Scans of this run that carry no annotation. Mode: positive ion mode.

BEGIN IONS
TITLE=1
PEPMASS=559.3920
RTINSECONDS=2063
102.125 3
115.033 2
281.289 2
291.209 2
368.866 2
476.103 2
478.101 2
525.400 2
557.437 5
559.397 100
END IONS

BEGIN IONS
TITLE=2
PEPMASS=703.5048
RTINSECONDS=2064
133.087 27
341.342 59
385.377 34
439.199 35
495.259 31
503.302 28
663.440 100
694.974 46
701.531 46
703.502 95
END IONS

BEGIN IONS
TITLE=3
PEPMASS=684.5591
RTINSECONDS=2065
257.239 4
301.266 6
358.278 2
403.332 6
664.462 3
665.465 3
667.525 3
668.537 2
682.501 3
684.563 100
END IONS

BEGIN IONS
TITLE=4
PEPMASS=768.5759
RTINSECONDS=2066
102.129 15
103.124 15
294.213 13
341.345 18
371.106 13
399.824 12
403.223 19
765.562 19
766.568 50
768.576 100
END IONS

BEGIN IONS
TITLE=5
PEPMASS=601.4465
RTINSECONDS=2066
131.062 28
258.184 25
264.177 28
411.312 24
415.242 65
571.478 25
583.444 42
586.641 30
599.474 100
599.645 22
END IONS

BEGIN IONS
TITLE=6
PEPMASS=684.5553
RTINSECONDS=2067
265.173 2
301.274 6
341.343 3
345.300 3
403.336 4
404.335 3
461.376 3
664.473 3
681.971 4
684.560 100
END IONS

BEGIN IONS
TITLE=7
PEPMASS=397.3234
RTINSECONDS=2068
96.082 1
98.105 1
101.090 1
301.293 1
311.307 1
353.328 1
381.359 1
395.248 1
395.332 1
397.325 100
END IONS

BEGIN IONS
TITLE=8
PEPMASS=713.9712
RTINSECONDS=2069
273.186 95
284.139 56
302.218 67
325.297 49
346.227 100
375.259 55
503.283 46
521.301 57
699.543 53
707.988 45
END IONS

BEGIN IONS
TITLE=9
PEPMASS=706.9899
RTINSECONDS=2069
341.332 73
343.763 74
385.355 54
421.231 73
439.194 83
516.337 95
557.414 58
663.453 100
664.460 87
704.515 66
END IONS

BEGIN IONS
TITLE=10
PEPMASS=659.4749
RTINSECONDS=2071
133.077 48
309.195 42
333.182 32
341.341 62
353.213 42
459.281 100
641.464 47
650.986 24
657.362 31
657.505 29
END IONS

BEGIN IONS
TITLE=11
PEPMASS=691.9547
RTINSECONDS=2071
262.193 6
291.205 4
465.347 4
689.516 100
END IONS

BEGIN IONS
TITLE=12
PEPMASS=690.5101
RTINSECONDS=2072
102.123 6
291.212 4
295.195 5
355.255 5
389.239 4
409.179 4
500.376 4
686.016 4
688.516 4
690.520 100
END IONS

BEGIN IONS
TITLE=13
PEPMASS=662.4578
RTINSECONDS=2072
97.093 49
283.174 46
287.163 52
309.195 44
333.196 45
341.345 100
377.207 45
397.270 46
424.306 55
660.510 59
END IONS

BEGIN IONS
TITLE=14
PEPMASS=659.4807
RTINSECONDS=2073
133.083 100
295.695 36
297.319 38
327.198 45
336.249 36
341.337 92
353.218 74
385.366 78
524.813 56
653.955 40
END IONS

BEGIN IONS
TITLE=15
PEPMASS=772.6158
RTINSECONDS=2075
267.193 7
291.727 6
317.694 6
324.704 6
431.088 6
442.311 6
661.466 6
739.502 10
755.580 8
772.611 100
END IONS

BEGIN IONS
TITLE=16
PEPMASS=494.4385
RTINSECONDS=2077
97.099 9
111.120 10
117.087 10
285.278 26
329.303 100
330.305 20
387.348 22
388.341 7
477.399 7
494.441 41
END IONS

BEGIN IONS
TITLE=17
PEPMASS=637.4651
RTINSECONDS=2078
133.093 33
309.194 38
333.767 36
341.337 100
353.217 54
385.373 47
386.363 36
441.267 34
629.949 32
635.408 33
END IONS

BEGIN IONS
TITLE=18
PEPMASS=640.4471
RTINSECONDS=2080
297.308 90
301.270 60
309.181 70
314.240 59
333.189 67
341.350 66
385.381 76
421.238 60
623.498 100
638.504 77
END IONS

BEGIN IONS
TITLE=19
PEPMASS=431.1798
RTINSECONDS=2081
400.115 4
401.128 11
415.146 59
416.153 5
417.136 4
429.198 3
429.327 8
431.175 100
END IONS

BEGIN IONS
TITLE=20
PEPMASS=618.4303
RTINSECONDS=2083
117.087 53
133.088 81
276.147 57
283.256 75
314.739 51
342.339 47
481.803 48
607.447 61
615.465 67
616.450 100
END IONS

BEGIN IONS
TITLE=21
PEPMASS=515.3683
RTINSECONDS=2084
102.122 5
148.134 4
262.250 5
271.028 4
457.232 4
473.097 7
476.127 4
513.196 4
513.403 41
515.373 100
END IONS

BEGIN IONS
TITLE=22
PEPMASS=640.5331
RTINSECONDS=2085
301.270 38
302.280 5
359.319 9
371.219 3
385.359 3
502.824 3
586.459 3
623.509 4
638.623 3
640.532 100
END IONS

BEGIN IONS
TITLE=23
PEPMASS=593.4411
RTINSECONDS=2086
89.050 84
309.191 70
309.296 66
327.191 100
385.368 67
419.214 80
441.267 79
569.316 83
587.401 74
591.400 81
END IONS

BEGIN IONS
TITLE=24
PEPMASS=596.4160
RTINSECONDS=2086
133.084 56
273.205 51
325.254 56
327.194 76
336.235 48
421.243 54
472.317 50
579.464 74
587.414 75
594.475 100
END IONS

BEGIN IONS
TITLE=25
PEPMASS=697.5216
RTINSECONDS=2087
115.070 19
273.186 16
331.218 14
389.246 24
447.290 36
505.340 27
563.371 15
621.419 32
679.474 15
697.521 100
END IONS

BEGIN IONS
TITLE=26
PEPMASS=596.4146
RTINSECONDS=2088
117.094 60
254.129 56
298.161 47
299.306 48
341.337 72
343.330 39
377.222 100
421.241 41
515.356 66
579.487 39
END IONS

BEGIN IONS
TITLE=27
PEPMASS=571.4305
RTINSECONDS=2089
112.126 42
133.081 41
283.194 100
314.235 42
341.336 96
353.214 77
377.195 59
397.231 81
421.253 53
437.280 45
END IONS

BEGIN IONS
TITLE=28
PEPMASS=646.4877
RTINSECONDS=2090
107.089 2
129.090 2
255.229 3
301.273 3
305.241 3
327.193 2
488.543 2
627.449 3
644.522 3
646.492 100
END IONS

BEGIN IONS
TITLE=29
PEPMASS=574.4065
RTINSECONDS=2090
103.046 49
111.133 48
341.336 78
377.208 100
391.222 57
439.440 58
469.365 48
548.338 67
569.323 50
572.417 46
END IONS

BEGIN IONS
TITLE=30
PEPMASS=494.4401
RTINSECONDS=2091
103.071 14
111.109 6
127.147 9
130.035 14
271.263 86
272.271 20
329.303 100
330.312 16
477.411 10
494.440 48
END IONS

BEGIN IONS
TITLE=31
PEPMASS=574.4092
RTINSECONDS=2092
283.170 80
297.301 46
373.225 43
377.209 100
378.216 53
437.246 60
457.308 42
505.323 42
569.301 77
571.406 50
END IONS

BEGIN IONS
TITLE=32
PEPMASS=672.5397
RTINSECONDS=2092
295.189 10
345.199 7
403.235 14
459.285 8
529.370 81
530.368 33
655.517 30
656.506 15
670.474 13
672.534 100
END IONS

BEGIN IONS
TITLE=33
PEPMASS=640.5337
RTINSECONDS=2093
117.091 1
301.274 32
302.273 8
319.280 2
320.285 1
359.313 7
360.315 3
417.351 2
623.513 2
640.532 100
END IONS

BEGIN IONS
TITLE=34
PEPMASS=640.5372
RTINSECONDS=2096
131.105 2
301.273 24
302.282 7
315.304 1
319.290 2
359.316 5
360.325 2
637.412 2
638.613 2
640.533 100
END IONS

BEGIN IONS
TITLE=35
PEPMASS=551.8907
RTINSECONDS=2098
133.081 13
296.325 22
298.345 100
299.347 27
309.189 17
343.319 20
385.426 14
525.270 14
535.436 15
550.249 13
END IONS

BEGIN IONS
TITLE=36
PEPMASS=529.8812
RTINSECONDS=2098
283.172 65
289.180 42
292.215 35
303.215 44
371.246 65
421.303 41
441.324 40
468.438 44
504.303 38
527.398 100
END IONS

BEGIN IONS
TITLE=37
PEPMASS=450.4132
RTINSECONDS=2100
127.143 4
131.104 17
147.099 5
285.278 100
319.157 5
343.319 87
344.315 20
371.159 9
401.344 7
433.382 14
END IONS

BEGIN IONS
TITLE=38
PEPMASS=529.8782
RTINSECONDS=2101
91.050 52
103.127 60
269.140 52
288.264 56
333.188 60
419.228 90
421.264 81
513.393 63
523.278 51
525.290 100
END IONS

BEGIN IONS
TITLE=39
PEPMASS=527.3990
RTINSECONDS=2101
110.059 53
111.109 58
129.053 46
309.187 100
318.217 60
327.198 46
328.194 52
430.333 54
524.577 58
525.352 81
END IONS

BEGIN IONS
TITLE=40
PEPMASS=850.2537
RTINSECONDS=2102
285.008 50
299.059 47
355.064 56
359.038 33
371.092 100
372.098 64
373.088 44
445.119 31
446.117 56
447.109 43
END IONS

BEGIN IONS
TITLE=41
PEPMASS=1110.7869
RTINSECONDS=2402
158.963 10
430.912 100
431.913 8
566.886 30
702.863 24
838.839 45
839.853 4
974.811 6
END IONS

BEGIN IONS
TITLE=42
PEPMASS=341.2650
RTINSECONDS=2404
246.761 2
295.095 4
301.144 27
336.963 3
339.276 11
339.384 3
339.712 1
341.262 100
END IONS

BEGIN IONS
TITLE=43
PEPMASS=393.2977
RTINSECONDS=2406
113.129 7
297.258 7
315.188 7
333.191 14
347.108 7
348.059 11
352.095 8
360.963 5
380.296 9
393.298 100
END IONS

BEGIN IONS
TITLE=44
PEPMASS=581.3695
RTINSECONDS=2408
301.130 100
309.096 46
333.903 38
373.975 36
385.180 39
413.262 91
413.953 32
446.908 33
447.913 32
526.373 33
END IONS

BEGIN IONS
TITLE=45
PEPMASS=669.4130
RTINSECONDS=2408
261.129 77
305.228 51
311.258 49
320.957 41
335.116 48
346.970 46
393.288 100
398.905 42
442.783 51
460.940 38
END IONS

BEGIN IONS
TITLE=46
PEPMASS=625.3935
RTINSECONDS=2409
266.991 12
281.043 11
299.074 11
320.950 18
351.023 11
413.258 31
430.904 13
455.221 12
532.900 13
625.388 100
END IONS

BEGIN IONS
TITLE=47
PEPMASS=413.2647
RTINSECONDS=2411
113.027 14
261.177 13
280.117 11
300.753 4
301.164 14
348.231 15
410.897 6
411.362 8
413.268 100
END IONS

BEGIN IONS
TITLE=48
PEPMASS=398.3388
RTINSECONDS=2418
98.094 25
99.098 11
239.953 5
284.998 7
310.975 5
311.209 5
327.268 5
381.396 5
396.230 4
398.339 100
END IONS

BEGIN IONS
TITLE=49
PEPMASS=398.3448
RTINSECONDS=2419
98.093 95
144.095 11
150.127 13
281.920 16
286.013 11
313.105 16
314.217 10
341.270 9
396.324 7
398.344 100
END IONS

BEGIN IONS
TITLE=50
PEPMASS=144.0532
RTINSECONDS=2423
98.002 31
99.025 24
112.015 100
113.034 73
126.032 33
128.055 18
140.893 10
END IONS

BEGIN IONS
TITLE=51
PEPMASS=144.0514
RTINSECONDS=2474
101.021 10
112.019 16
112.958 12
113.029 100
115.026 11
END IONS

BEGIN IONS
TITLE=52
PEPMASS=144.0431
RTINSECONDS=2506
99.024 39
99.997 22
111.979 9
112.040 33
112.920 5
113.025 100
126.059 42
144.043 15
END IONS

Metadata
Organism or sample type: Bacillus velezensis
Instrument: micrOTOF-Q II
Method: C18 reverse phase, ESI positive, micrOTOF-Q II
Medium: A1 liquid medium
Insecticidal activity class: C
Material: bacterial culture extract
Extract: ethyl acetate
Title: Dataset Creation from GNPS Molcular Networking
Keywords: Marine, Bacteria
